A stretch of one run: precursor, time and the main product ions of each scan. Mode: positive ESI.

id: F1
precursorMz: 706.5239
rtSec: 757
mz_array: [706.526, 236.149, 474.375, 472.361, 703.508, 324.138, 482.275, 306.126, 594.401, 704.514, 704.569, 704.377, 366.299, 144.102, 288.117, 260.130, 454.350, 456.363, 326.168, 353.157, 453.321, 137.108]
intensity_array: [100, 44, 42, 41, 26, 24, 23, 22, 21, 19, 19, 19, 18, 18, 17, 17, 17, 14, 14, 14, 14, 13]

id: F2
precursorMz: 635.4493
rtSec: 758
mz_array: [635.449, 633.430, 523.326, 524.326, 521.311, 409.189, 102.125, 632.459, 129.080, 272.260, 632.583, 146.117, 412.195, 187.147, 411.199, 524.374, 169.050, 380.280, 353.219, 311.307, 616.504, 465.240]
intensity_array: [100, 56, 16, 13, 7, 6, 5, 5, 5, 5, 5, 4, 4, 4, 4, 4, 4, 4, 3, 3, 3, 3]

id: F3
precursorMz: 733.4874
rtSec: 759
mz_array: [733.486, 279.087, 673.464, 621.361, 561.339, 731.528, 207.102, 674.468, 235.097, 280.090, 730.523, 622.370, 617.401, 261.077, 297.098, 449.216, 472.366, 500.397, 618.401, 217.087, 233.083, 562.344]
intensity_array: [100, 24, 18, 13, 12, 10, 10, 9, 7, 6, 6, 6, 5, 5, 4, 4, 4, 4, 4, 4, 3, 3]

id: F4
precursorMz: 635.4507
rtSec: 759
mz_array: [635.450, 633.436, 523.327, 521.302, 633.546, 525.337, 102.125, 409.186, 522.308, 284.296, 165.170, 524.324, 373.102, 153.126, 453.334, 632.446, 324.355, 291.208, 617.423, 467.264, 632.822, 393.192]
intensity_array: [100, 63, 24, 12, 9, 9, 7, 7, 6, 6, 5, 5, 5, 5, 5, 5, 4, 4, 4, 4, 4, 3]

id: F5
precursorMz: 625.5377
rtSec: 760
mz_array: [625.537, 311.297, 94.073, 622.445, 286.200, 249.111, 592.512, 623.488, 221.044, 146.117, 215.184, 201.161, 575.536, 340.347, 623.571, 481.325]
intensity_array: [100, 7, 6, 6, 6, 6, 6, 5, 5, 5, 5, 4, 4, 4, 4, 4]

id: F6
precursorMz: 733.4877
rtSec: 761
mz_array: [733.486, 279.087, 673.470, 621.354, 561.343, 730.525, 207.102, 261.079, 674.469, 297.098, 280.092, 731.536, 562.346, 233.083, 235.099, 236.148, 618.397, 251.096, 617.405, 506.280, 189.092, 298.111]
intensity_array: [100, 22, 12, 10, 9, 8, 7, 7, 6, 5, 5, 5, 4, 4, 4, 4, 3, 3, 3, 3, 3, 3]

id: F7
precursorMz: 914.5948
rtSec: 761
mz_array: [914.596, 400.175, 659.372, 854.577, 332.182, 912.621, 911.568, 360.176, 856.584, 607.259, 465.428, 351.107, 378.190, 321.142, 469.327, 794.545, 333.092, 635.289, 407.301, 639.279, 385.350, 419.223]
intensity_array: [100, 20, 17, 16, 13, 12, 12, 11, 11, 10, 9, 9, 9, 9, 9, 9, 9, 9, 8, 8, 8, 8]

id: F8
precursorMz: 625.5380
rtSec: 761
mz_array: [625.536, 623.506, 554.395, 94.063, 532.406, 531.408, 623.561, 313.194, 361.240, 340.352, 311.290, 576.548, 443.347, 221.035, 622.492]
intensity_array: [100, 14, 13, 11, 10, 9, 8, 7, 7, 7, 5, 5, 5, 5, 5]

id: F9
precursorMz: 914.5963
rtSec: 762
mz_array: [914.595, 854.581, 911.587, 418.184, 912.658, 856.594, 553.395, 308.163, 855.557, 912.614, 385.350, 531.423, 742.459, 744.480, 400.243, 474.248, 657.342, 383.281, 316.224, 855.605, 637.291, 545.267]
intensity_array: [100, 17, 17, 15, 14, 13, 13, 13, 11, 10, 10, 9, 9, 9, 9, 9, 9, 9, 8, 8, 8, 8]

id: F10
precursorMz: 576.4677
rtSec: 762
mz_array: [531.407, 532.411, 533.412, 104.999, 574.538, 573.448, 574.447, 291.203, 574.386, 146.118, 573.372, 345.212, 529.459, 513.392, 534.398, 273.188, 346.205, 227.201, 373.314, 297.168, 169.197, 208.139]
intensity_array: [100, 26, 18, 12, 11, 10, 9, 9, 8, 7, 7, 6, 6, 6, 6, 6, 5, 5, 5, 5, 5, 3]

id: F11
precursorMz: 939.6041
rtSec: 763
mz_array: [939.600, 553.385, 658.375, 936.575, 410.351, 409.359, 411.363, 531.417, 936.533, 936.620, 532.415, 937.553, 313.185, 657.343, 553.616, 935.565, 937.688, 831.606, 919.550, 662.355]
intensity_array: [100, 19, 14, 11, 10, 10, 9, 9, 9, 9, 8, 8, 8, 8, 7, 7, 6, 5, 5, 5]

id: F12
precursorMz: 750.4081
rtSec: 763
mz_array: [709.380, 711.380, 710.384, 712.384, 748.538, 713.385, 693.347, 747.666, 516.393]
intensity_array: [100, 49, 45, 20, 6, 5, 4, 4, 3]

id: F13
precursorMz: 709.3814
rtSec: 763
mz_array: [474.380, 472.367, 236.148, 353.152, 707.523, 707.634, 706.526, 473.366, 282.276, 705.475, 456.360, 410.224, 707.478, 279.092, 392.290, 475.385, 455.355, 476.373, 467.278, 173.055, 352.283, 195.151]
intensity_array: [100, 63, 57, 50, 45, 38, 34, 29, 27, 26, 26, 25, 23, 23, 23, 21, 20, 19, 19, 19, 19, 19]

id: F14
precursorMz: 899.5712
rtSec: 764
mz_array: [899.568, 867.541, 595.327, 661.307, 897.620, 596.324, 607.256, 507.267, 594.322, 625.268, 868.546, 608.250, 313.185, 522.300, 311.296, 662.382, 897.566, 553.396, 882.543, 896.650, 547.243, 575.273]
intensity_array: [100, 56, 23, 22, 22, 22, 21, 20, 19, 18, 17, 16, 14, 12, 11, 11, 10, 10, 10, 10, 10, 10]

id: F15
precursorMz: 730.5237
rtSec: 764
mz_array: [279.086, 730.523, 673.467, 233.082, 561.342, 728.505, 261.076, 674.467, 297.096, 251.093, 618.392, 189.089, 728.608, 215.072, 280.091, 726.611, 187.078, 234.082, 289.148, 651.481, 239.092, 488.396]
intensity_array: [100, 100, 46, 37, 37, 32, 30, 29, 21, 21, 20, 19, 19, 14, 14, 14, 13, 13, 13, 13, 12, 12]

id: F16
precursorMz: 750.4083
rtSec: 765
mz_array: [709.382, 711.381, 710.383, 712.385, 713.388, 495.294]
intensity_array: [100, 49, 42, 18, 5, 3]

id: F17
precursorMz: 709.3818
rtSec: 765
mz_array: [474.382, 236.151, 456.376, 707.116, 162.109, 454.352, 473.370, 353.160, 233.083, 475.382, 706.516, 472.358, 458.393, 457.370, 676.679, 709.379, 707.518, 271.880, 707.627, 110.091, 704.905, 285.196]
intensity_array: [100, 63, 43, 42, 42, 36, 34, 30, 30, 30, 29, 25, 25, 24, 20, 20, 19, 19, 19, 18, 18, 17]

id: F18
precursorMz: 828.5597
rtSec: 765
mz_array: [828.560, 374.159, 770.565, 768.534, 334.169, 277.106, 295.118, 658.424, 306.167, 771.552, 300.157, 826.424, 535.275, 825.600, 301.163, 288.161, 575.359, 769.540, 391.212, 825.636, 328.163, 656.405]
intensity_array: [100, 16, 14, 12, 11, 8, 7, 6, 6, 6, 6, 5, 5, 5, 5, 5, 5, 5, 5, 5, 5, 5]

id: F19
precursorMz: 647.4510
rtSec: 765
mz_array: [647.451, 645.479, 322.174, 350.156, 535.327, 423.205, 286.142, 441.290, 536.324, 193.046, 233.078, 347.177, 304.156, 211.058, 644.457, 462.286, 276.161, 434.284, 476.293, 217.123, 378.233, 479.236]
intensity_array: [100, 24, 14, 14, 13, 12, 12, 11, 10, 10, 10, 10, 9, 9, 9, 9, 8, 8, 8, 7, 7, 7]

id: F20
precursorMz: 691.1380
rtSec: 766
mz_array: [691.140, 689.502, 689.573, 688.177, 687.537, 299.060, 430.095, 357.070, 355.068, 224.064, 356.067, 281.045, 223.065, 689.186, 300.061, 372.103, 283.041, 655.329, 332.267, 129.108, 689.367, 472.356]
intensity_array: [100, 37, 31, 19, 14, 13, 13, 12, 12, 11, 11, 10, 9, 9, 8, 8, 8, 8, 8, 7, 7, 7]

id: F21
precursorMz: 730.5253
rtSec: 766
mz_array: [730.523, 279.086, 297.095, 673.466, 728.510, 233.082, 205.086, 280.091, 727.520, 261.076, 727.629, 618.387, 251.090, 289.143, 561.341, 237.082, 477.323, 235.098, 215.070, 353.157, 311.270, 431.252]
intensity_array: [100, 96, 59, 42, 39, 34, 32, 28, 28, 26, 23, 23, 21, 20, 19, 19, 18, 17, 17, 17, 14, 13]

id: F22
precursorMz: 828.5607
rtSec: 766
mz_array: [828.558, 768.537, 334.166, 770.556, 656.415, 295.120, 769.536, 825.607, 374.158, 657.423, 277.106, 306.170, 330.167, 716.437, 335.165, 825.555, 826.582, 658.421, 300.163, 551.262, 118.122, 557.426]
intensity_array: [100, 18, 17, 14, 12, 9, 8, 8, 8, 8, 7, 7, 6, 6, 6, 6, 6, 5, 5, 5, 4, 4]

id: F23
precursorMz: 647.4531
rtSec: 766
mz_array: [647.450, 193.049, 535.320, 645.500, 475.304, 286.142, 347.176, 536.331, 423.193, 244.126, 632.621, 645.434, 149.063, 322.164, 304.154, 190.125, 291.117, 480.264, 211.058, 434.287, 591.399, 245.112]
intensity_array: [100, 13, 12, 10, 9, 7, 7, 7, 6, 6, 6, 5, 5, 5, 4, 4, 4, 4, 4, 3, 3, 3]

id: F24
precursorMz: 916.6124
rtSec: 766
mz_array: [916.613, 914.596, 913.591, 321.129, 856.588, 635.283, 333.093, 372.178, 378.190, 854.580, 418.173, 804.480, 351.103, 749.509, 912.655, 358.166, 400.174, 342.170, 332.185, 579.276, 742.443, 303.126]
intensity_array: [100, 42, 17, 16, 14, 12, 9, 9, 9, 8, 7, 7, 7, 6, 6, 6, 6, 6, 5, 5, 5, 5]

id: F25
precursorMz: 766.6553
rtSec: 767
mz_array: [766.658, 500.396, 502.410, 763.524, 764.636, 236.144, 501.391, 482.382, 530.426, 146.116, 504.391, 764.532, 483.393, 503.411, 763.597, 762.588, 317.211, 373.256, 477.335, 418.254, 408.368, 764.466]
intensity_array: [100, 35, 25, 24, 23, 21, 14, 13, 12, 10, 10, 10, 9, 9, 9, 9, 9, 8, 8, 8, 7, 7]

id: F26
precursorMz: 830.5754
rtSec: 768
mz_array: [830.573, 828.557, 770.550, 295.117, 374.161, 768.537, 334.166, 658.422, 769.535, 716.428, 656.413, 277.107, 306.168, 249.114, 352.174, 288.159, 771.562, 332.149, 773.514, 445.254, 719.464, 328.156]
intensity_array: [100, 85, 19, 18, 17, 14, 13, 12, 10, 9, 9, 9, 8, 8, 7, 7, 7, 7, 6, 6, 6, 6]

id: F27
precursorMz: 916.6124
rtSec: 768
mz_array: [916.610, 914.591, 856.593, 360.181, 913.590, 378.194, 351.103, 912.654, 321.132, 372.181, 314.174, 293.174, 635.290, 333.097, 591.262, 857.594, 305.106, 796.564, 637.285, 310.170, 623.274, 685.453]
intensity_array: [100, 45, 19, 19, 19, 17, 17, 17, 16, 13, 12, 11, 10, 10, 9, 9, 9, 9, 9, 8, 8, 8]

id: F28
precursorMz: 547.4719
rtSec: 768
mz_array: [545.390, 545.439, 517.514, 544.259, 413.337, 150.131, 544.401, 298.343, 544.469, 449.383]
intensity_array: [100, 44, 30, 29, 23, 22, 22, 21, 20, 19]

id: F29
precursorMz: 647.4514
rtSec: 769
mz_array: [647.452, 535.327, 536.330, 423.200, 479.260, 537.332, 211.061, 405.188, 461.253, 213.077, 347.177, 441.296, 424.199, 591.388, 291.115, 645.480, 147.114, 425.210, 349.124, 462.254, 188.106, 335.218]
intensity_array: [100, 23, 13, 7, 3, 3, 3, 2, 2, 2, 2, 2, 2, 1, 1, 1, 1, 1, 1, 1, 1, 1]

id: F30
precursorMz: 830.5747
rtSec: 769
mz_array: [830.577, 828.558, 295.119, 334.169, 770.554, 768.548, 277.106, 332.152, 330.166, 288.160, 306.171, 374.158, 771.567, 827.540, 662.406, 316.157, 718.449, 827.645, 719.463, 392.175, 260.169, 232.111]
intensity_array: [100, 56, 22, 21, 13, 10, 10, 7, 7, 7, 6, 6, 6, 6, 6, 6, 6, 6, 6, 5, 5, 5]

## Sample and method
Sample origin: Cyanobacteria
MS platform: maXis
Study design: A crude extract library of field-collected marine cyanobacteria from Panama and the Red Sea, profiled by LC-MS/MS for natural product discovery. Each run is a different field collection, with no designed comparison between groups.
Preparation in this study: Crude extracts of field-collected cyanobacteria analysed by LC-MS/MS on a Bruker maXis instrument.
Material: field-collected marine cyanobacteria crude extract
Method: maXis LC-MS/MS
Title: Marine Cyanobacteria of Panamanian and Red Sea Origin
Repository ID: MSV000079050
